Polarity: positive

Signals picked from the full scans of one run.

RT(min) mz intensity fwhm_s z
18.27 153.939 1.0e1 9 -
18.28 415.756 1.4e1 3 -
18.29 259.890 1.8e1 6 -
18.29 125.967 1.2e1 4 -
18.30 275.884 1.7e1 4 -
18.30 303.889 1.7e1 7 -
18.32 453.791 1.2e1 8 -
18.32 146.937 1.0e1 5 -
18.32 263.866 3.1e1 3 -
18.32 131.966 1.1e1 5 -
18.33 156.965 1.5e1 10 -
18.33 117.964 1.2e1 6 -
18.34 112.960 2.5e1 7 -
18.35 420.790 1.3e1 3 -
18.35 165.449 1.2e1 3 -
18.35 139.023 9.1e0 5 -
18.37 135.948 1.5e1 4 -
18.37 144.981 1.0e1 8 -
18.38 115.970 2.2e1 8 -
18.38 387.807 9.1e0 4 -
18.39 408.792 2.0e1 4 -
18.39 140.963 1.2e1 4 -
18.39 139.026 8.1e0 8 -
18.41 263.866 2.5e1 4 -
18.41 145.953 1.7e1 4 -
18.43 154.993 2.0e1 6 -
18.43 100.932 1.1e1 7 -
18.43 131.973 9.9e0 10 -
18.43 143.962 4.1e1 13 -
18.44 234.949 1.8e1 4 -
18.45 259.890 2.0e1 4 -
18.47 184.988 1.4e1 4 -
18.48 163.947 1.4e1 5 -
18.49 142.961 4.1e1 5 -
18.49 263.870 2.7e1 6 -
18.49 145.958 1.9e1 4 -
18.49 275.899 1.6e1 6 -
18.49 217.856 8.1e0 5 -
18.50 235.872 1.8e1 9 -
18.53 159.968 2.5e1 9 -
18.54 414.745 2.2e1 6 -
18.54 115.966 1.2e1 5 -
18.55 139.965 4.0e1 12 -
18.55 246.864 3.2e1 17 -
18.55 114.965 2.9e1 5 -
18.55 112.958 1.1e1 10 -
18.56 163.943 1.4e1 5 -
18.56 259.892 1.2e1 5 -
18.60 193.924 2.5e1 3 -
18.60 111.026 9.1e0 6 -
18.60 154.973 2.1e1 5 -
18.60 287.889 1.0e1 7 -
18.60 116.947 9.1e0 8 -
18.61 241.886 2.1e1 2 -
18.62 142.965 4.2e1 5 -
18.62 100.934 1.8e1 16 -
18.63 107.950 2.3e1 14 -
18.64 146.941 2.5e1 15 -
18.65 263.865 2.5e1 6 -
18.65 414.738 1.9e1 5 -
18.65 338.843 1.8e1 3 -
18.65 163.944 1.4e1 6 -
18.65 154.965 1.2e1 8 -
18.66 193.927 2.4e1 3 -
18.67 114.970 1.5e1 3 -
18.69 145.933 4.4e1 15 -
18.69 241.885 1.6e1 7 -
18.69 262.866 1.2e1 5 -
18.69 195.917 1.0e1 6 -
18.70 139.970 2.9e1 4 -
18.70 235.866 1.5e1 5 -
18.70 140.997 1.0e1 9 -
18.70 453.785 8.1e0 2 -
18.71 159.967 1.8e1 14 -
18.71 414.747 1.6e1 4 -
18.71 156.968 9.1e0 6 -
18.73 111.031 9.1e0 11 -
18.75 184.983 9.5e0 5 -
18.76 117.939 4.7e1 4 -
18.76 135.946 3.8e1 14 -
18.76 142.960 2.8e1 6 -
18.78 145.928 2.9e1 4 -
18.78 163.944 2.0e1 3 -
18.79 186.959 3.6e1 32 -
18.80 263.869 2.1e1 10 -
18.81 193.925 1.8e1 4 -
18.82 414.754 1.3e1 11 -
18.85 112.958 1.0e1 7 -
18.87 414.754 1.3e1 11 -
18.87 275.890 8.1e0 3 -
18.91 193.924 2.2e1 9 -
18.91 141.000 8.2e0 6 -
18.92 139.961 1.6e1 4 -
18.92 184.988 1.2e1 5 -
18.93 142.963 2.4e1 8 -
18.93 100.933 2.0e1 6 -
18.94 146.939 2.8e1 24 -
18.96 112.954 1.0e1 4 -
18.96 139.020 9.1e0 4 -
18.97 182.969 1.7e1 5 -
18.98 263.866 1.8e1 7 -
19.01 235.873 1.3e1 4 -
19.01 246.867 1.2e1 8 -
19.02 116.947 8.1e0 12 -
19.03 258.887 3.0e1 17 -
19.03 139.023 9.1e0 3 -
19.05 182.960 1.1e1 3 -
19.09 117.937 4.7e1 23 -
19.09 143.962 3.9e1 19 -
19.11 114.966 1.3e1 4 -
19.11 156.967 1.0e1 5 -
19.12 163.941 2.3e1 5 -
19.15 146.937 3.0e1 7 -
19.15 241.885 2.0e1 5 -
19.17 338.845 9.1e0 9 -
19.18 135.947 4.7e1 29 -
19.19 114.962 8.4e0 4 -
19.20 142.963 2.2e1 15 -
19.24 116.947 8.1e0 5 -
19.26 139.025 1.2e1 10 -
19.26 140.995 8.1e0 2 -
19.29 130.972 3.6e1 6 -
19.29 139.967 1.8e1 16 -
19.29 195.913 1.4e1 7 -
19.30 114.968 1.4e1 6 -
19.33 107.954 2.2e1 9 -
19.34 128.954 4.3e1 13 -
19.36 145.929 4.1e1 4 -
19.37 163.942 2.0e1 4 -
19.39 408.781 8.1e0 5 -
19.41 100.936 1.5e1 3 -
19.43 114.970 1.3e1 6 -
